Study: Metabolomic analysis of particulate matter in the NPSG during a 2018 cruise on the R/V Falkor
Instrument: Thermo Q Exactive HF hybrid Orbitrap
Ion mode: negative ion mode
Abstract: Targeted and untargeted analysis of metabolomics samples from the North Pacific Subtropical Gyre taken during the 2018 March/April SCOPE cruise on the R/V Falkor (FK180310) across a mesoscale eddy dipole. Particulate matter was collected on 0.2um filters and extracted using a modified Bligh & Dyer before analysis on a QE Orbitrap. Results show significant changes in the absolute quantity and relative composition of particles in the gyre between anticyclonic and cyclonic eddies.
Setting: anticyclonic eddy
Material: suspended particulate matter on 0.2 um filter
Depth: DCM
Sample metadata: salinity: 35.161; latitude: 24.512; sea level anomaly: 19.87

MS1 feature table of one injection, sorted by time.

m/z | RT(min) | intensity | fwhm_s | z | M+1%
621.793 | 21.10 | 4.9e5 | 15 | 1 | 37
780.746 | 21.10 | 4.2e5 | 11 | - | -
704.106 | 21.10 | 3.0e5 | 12 | - | -
304.902 | 21.10 | 2.7e5 | 58 | - | -
715.755 | 21.10 | 2.5e5 | 5 | - | -
356.873 | 21.10 | 1.8e5 | 11 | - | -
576.803 | 21.12 | 3.4e5 | 4 | - | -
227.324 | 21.12 | 3.3e5 | 15 | - | -
747.788 | 21.13 | 2.3e5 | 8 | - | -
124.982 | 21.15 | 3.8e5 | 28 | - | -
485.855 | 21.15 | 3.6e5 | 37 | - | -
496.836 | 21.15 | 3.4e5 | 28 | - | -
708.769 | 21.15 | 2.9e5 | 16 | - | -
182.931 | 21.15 | 2.2e5 | 6 | - | -
817.398 | 21.16 | 2.2e5 | 12 | - | -
814.233 | 21.16 | 2.2e5 | 11 | - | -
129.055 | 21.18 | 1.8e5 | 11 | - | -
270.942 | 21.19 | 2.8e5 | 31 | - | -
556.806 | 21.21 | 4.3e5 | 44 | - | -
390.372 | 21.21 | 3.1e5 | 13 | - | -
146.035 | 21.21 | 1.7e5 | 6 | - | -
381.880 | 21.22 | 4.8e5 | 25 | - | -
752.759 | 21.22 | 3.0e5 | 11 | - | -
352.863 | 21.22 | 2.9e5 | 15 | - | -
470.838 | 21.22 | 2.9e5 | 5 | - | -
100.039 | 21.22 | 1.6e5 | 5 | - | -
473.860 | 21.24 | 3.0e5 | 8 | - | -
310.935 | 21.24 | 1.9e5 | 6 | - | -
248.895 | 21.24 | 1.5e5 | 8 | - | -
246.942 | 21.25 | 3.7e5 | 31 | - | -
652.817 | 21.25 | 2.5e5 | 44 | - | -
516.333 | 21.27 | 4.4e5 | 8 | - | -
523.820 | 21.27 | 3.3e5 | 51 | - | -
644.299 | 21.27 | 2.0e5 | 9 | - | -
337.905 | 21.27 | 2.0e5 | 7 | - | -
138.940 | 21.28 | 4.1e5 | 19 | - | -
302.891 | 21.28 | 3.6e5 | 18 | - | -
357.884 | 21.28 | 3.4e5 | 22 | - | -
692.782 | 21.28 | 3.0e5 | 40 | - | -
694.765 | 21.30 | 3.4e5 | 19 | - | -
313.918 | 21.30 | 2.7e5 | 43 | - | -
113.034 | 21.30 | 2.6e5 | 6 | - | -
73.028 | 21.30 | 2.6e5 | 9 | - | -
312.876 | 21.30 | 2.3e5 | 8 | - | -
314.917 | 21.30 | 1.9e5 | 10 | - | -
727.783 | 21.31 | 3.1e5 | 11 | - | -
708.771 | 21.31 | 2.7e5 | 13 | - | -
682.124 | 21.31 | 2.6e5 | 9 | - | -
101.988 | 21.33 | 5.6e5 | 16 | - | -
157.051 | 21.33 | 5.6e5 | 16 | - | -
159.067 | 21.33 | 5.3e5 | 14 | - | -
609.791 | 21.33 | 5.2e5 | 16 | - | -
150.066 | 21.33 | 5.0e5 | 6 | - | -
93.008 | 21.33 | 4.7e5 | 9 | - | -
116.958 | 21.33 | 4.3e5 | 19 | - | -
160.051 | 21.33 | 4.1e5 | 8 | - | -
227.321 | 21.33 | 3.9e5 | 32 | - | -
162.067 | 21.33 | 3.9e5 | 9 | - | -
177.077 | 21.33 | 3.9e5 | 8 | - | -
121.040 | 21.33 | 3.5e5 | 17 | - | -
356.375 | 21.33 | 3.3e5 | 15 | - | -
202.073 | 21.33 | 3.1e5 | 12 | - | -
189.078 | 21.33 | 3.1e5 | 9 | - | -
146.035 | 21.33 | 2.9e5 | 9 | - | -
187.062 | 21.33 | 2.9e5 | 17 | - | -
146.071 | 21.33 | 2.8e5 | 9 | - | -
376.869 | 21.33 | 2.6e5 | 26 | - | -
243.919 | 21.33 | 2.4e5 | 4 | - | -
96.055 | 21.33 | 1.9e5 | 6 | - | -
74.961 | 21.33 | 1.8e5 | 6 | - | -
61.009 | 21.33 | 1.7e5 | 14 | - | -
833.745 | 21.34 | 4.8e5 | 4 | - | -
688.765 | 21.34 | 4.6e5 | 13 | - | -
697.107 | 21.34 | 3.8e5 | 11 | - | -
410.368 | 21.34 | 3.3e5 | 4 | - | -
186.078 | 21.34 | 3.0e5 | 20 | - | -
814.735 | 21.34 | 1.9e5 | 5 | - | -
61.017 | 21.35 | 4.9e5 | 22 | - | -
684.109 | 21.35 | 4.2e5 | 11 | - | -
149.046 | 21.35 | 2.9e5 | 18 | - | -
60.947 | 21.35 | 2.7e5 | 18 | - | -
416.899 | 21.35 | 2.4e5 | 9 | - | -
114.018 | 21.35 | 2.2e5 | 7 | - | -
172.062 | 21.35 | 1.8e5 | 7 | - | -
794.730 | 21.37 | 4.7e5 | 6 | - | -
754.751 | 21.37 | 4.0e5 | 12 | - | -
534.816 | 21.37 | 4.0e5 | 16 | - | -
808.060 | 21.37 | 3.6e5 | 17 | - | -
561.320 | 21.37 | 2.2e5 | 15 | - | -
277.925 | 21.38 | 5.0e5 | 38 | - | -
724.086 | 21.38 | 4.6e5 | 18 | - | -
124.971 | 21.38 | 4.4e5 | 5 | - | -
661.452 | 21.38 | 4.3e5 | 16 | - | -
711.433 | 21.38 | 3.6e5 | 12 | - | -
343.897 | 21.38 | 3.4e5 | 31 | - | -
402.372 | 21.38 | 3.3e5 | 32 | - | -
727.251 | 21.38 | 3.1e5 | 5 | 2 | 128
549.319 | 21.38 | 3.0e5 | 4 | - | -
641.283 | 21.38 | 2.5e5 | 10 | - | -
418.841 | 21.38 | 2.4e5 | 18 | - | -
588.798 | 21.38 | 2.1e5 | 11 | - | -
157.122 | 21.38 | 2.0e5 | 7 | - | -
860.382 | 21.38 | 2.0e5 | 10 | - | -
261.917 | 21.38 | 1.7e5 | 9 | - | -
602.305 | 21.40 | 5.7e5 | 13 | - | -
803.404 | 21.40 | 4.9e5 | 9 | - | -
527.330 | 21.40 | 4.9e5 | 19 | 2 | 69
508.850 | 21.40 | 4.9e5 | 10 | - | -
817.397 | 21.40 | 4.3e5 | 9 | - | -
171.960 | 21.40 | 4.2e5 | 53 | - | -
768.737 | 21.40 | 3.6e5 | 9 | - | -
782.075 | 21.40 | 3.4e5 | 19 | - | -
838.725 | 21.40 | 3.0e5 | 12 | - | -
119.024 | 21.40 | 2.7e5 | 11 | - | -
138.066 | 21.40 | 2.6e5 | 11 | - | -
147.067 | 21.40 | 2.6e5 | 17 | - | -
237.932 | 21.40 | 2.6e5 | 18 | - | -
653.794 | 21.40 | 2.5e5 | 29 | - | -
152.046 | 21.40 | 2.3e5 | 9 | - | -
760.090 | 21.40 | 2.1e5 | 4 | - | -
576.802 | 21.40 | 2.1e5 | 6 | - | -
222.915 | 21.40 | 2.0e5 | 8 | - | -
315.402 | 21.41 | 5.8e5 | 25 | - | -
878.710 | 21.41 | 5.5e5 | 10 | - | -
768.084 | 21.41 | 4.5e5 | 11 | - | -
822.755 | 21.41 | 3.3e5 | 8 | - | -
337.390 | 21.41 | 3.2e5 | 8 | - | -
593.808 | 21.41 | 3.0e5 | 36 | - | -
720.267 | 21.41 | 2.8e5 | 9 | - | -
71.982 | 21.41 | 2.5e5 | 15 | - | -
810.732 | 21.41 | 2.2e5 | 8 | - | -
255.233 | 21.41 | 2.1e5 | 7 | - | -
821.720 | 21.43 | 2.5e5 | 10 | - | -
503.824 | 21.44 | 4.1e5 | 11 | - | -
312.876 | 21.44 | 2.9e5 | 5 | - | -
715.755 | 21.44 | 2.8e5 | 21 | - | -
568.303 | 21.44 | 2.2e5 | 7 | - | -
719.431 | 21.46 | 5.4e5 | 11 | - | -
739.428 | 21.46 | 5.1e5 | 6 | - | -
124.000 | 21.46 | 4.9e5 | 38 | - | -
139.993 | 21.46 | 4.4e5 | 13 | - | -
788.088 | 21.46 | 4.2e5 | 10 | - | -
737.419 | 21.46 | 3.5e5 | 16 | - | -
496.337 | 21.46 | 3.5e5 | 44 | - | -
717.445 | 21.46 | 3.2e5 | 9 | - | -
811.763 | 21.46 | 2.6e5 | 12 | - | -
115.075 | 21.46 | 2.2e5 | 7 | - | -
507.335 | 21.46 | 2.1e5 | 10 | - | -
704.768 | 21.46 | 2.0e5 | 5 | - | -
754.418 | 21.47 | 5.6e5 | 14 | - | -
832.714 | 21.47 | 5.5e5 | 4 | - | -
409.357 | 21.47 | 5.4e5 | 19 | - | -
767.749 | 21.47 | 5.0e5 | 19 | - | -
789.739 | 21.47 | 4.6e5 | 13 | 3 | 93
644.299 | 21.47 | 4.0e5 | 4 | - | -
182.931 | 21.47 | 3.2e5 | 12 | - | -
417.857 | 21.47 | 3.1e5 | 5 | - | -
838.392 | 21.47 | 2.7e5 | 9 | - | -
757.748 | 21.47 | 2.6e5 | 11 | - | -
626.129 | 21.47 | 2.3e5 | 5 | - | -
246.904 | 21.47 | 2.2e5 | 18 | - | -
410.867 | 21.47 | 2.1e5 | 4 | - | -
662.774 | 21.49 | 5.8e5 | 22 | - | -
897.705 | 21.49 | 5.5e5 | 14 | - | -
780.763 | 21.49 | 5.4e5 | 7 | - | -
397.860 | 21.49 | 5.3e5 | 45 | - | -
694.808 | 21.49 | 4.9e5 | 4 | - | -
610.824 | 21.49 | 4.8e5 | 19 | - | -
752.761 | 21.49 | 4.7e5 | 4 | - | -
704.107 | 21.49 | 3.8e5 | 4 | - | -
500.824 | 21.49 | 3.8e5 | 16 | - | -
727.782 | 21.49 | 3.6e5 | 7 | - | -
102.989 | 21.49 | 3.5e5 | 23 | - | -
462.868 | 21.49 | 3.3e5 | 51 | - | -
270.942 | 21.49 | 3.0e5 | 7 | - | -
830.050 | 21.49 | 2.7e5 | 4 | - | -
885.696 | 21.49 | 2.6e5 | 7 | - | -
668.763 | 21.49 | 2.6e5 | 13 | - | -
161.046 | 21.49 | 2.5e5 | 10 | - | -
648.453 | 21.49 | 2.2e5 | 4 | - | -
73.028 | 21.49 | 1.6e5 | 8 | - | -
852.713 | 21.50 | 5.8e5 | 4 | - | -
646.791 | 21.50 | 5.0e5 | 17 | - | -
759.409 | 21.50 | 4.9e5 | 3 | - | -
732.428 | 21.50 | 4.9e5 | 13 | - | -
245.958 | 21.50 | 4.8e5 | 10 | - | -
699.774 | 21.50 | 4.8e5 | 26 | - | -
335.398 | 21.50 | 4.2e5 | 29 | - | -
159.067 | 21.50 | 3.6e5 | 4 | - | -
602.806 | 21.50 | 2.5e5 | 20 | - | -
138.066 | 21.50 | 2.1e5 | 3 | - | -
759.748 | 21.50 | 2.1e5 | 5 | - | -
202.073 | 21.50 | 2.0e5 | 6 | - | -
89.013 | 21.55 | 4.1e5 | 5 | - | -
123.019 | 21.55 | 4.0e5 | 6 | - | -
116.024 | 21.55 | 3.6e5 | 7 | - | -
133.040 | 21.55 | 2.5e5 | 5 | - | -
117.020 | 21.55 | 2.2e5 | 4 | - | -
149.035 | 21.55 | 2.1e5 | 4 | - | -
173.046 | 21.55 | 2.0e5 | 7 | - | -
191.057 | 21.55 | 2.0e5 | 6 | - | -
138.019 | 21.55 | 1.0e5 | 4 | - | -
194.057 | 21.55 | 1.0e5 | 4 | - | -
121.028 | 21.55 | 7.9e4 | 4 | - | -
97.003 | 21.58 | 3.9e5 | 5 | - | -
167.057 | 21.58 | 5.6e4 | 5 | - | -
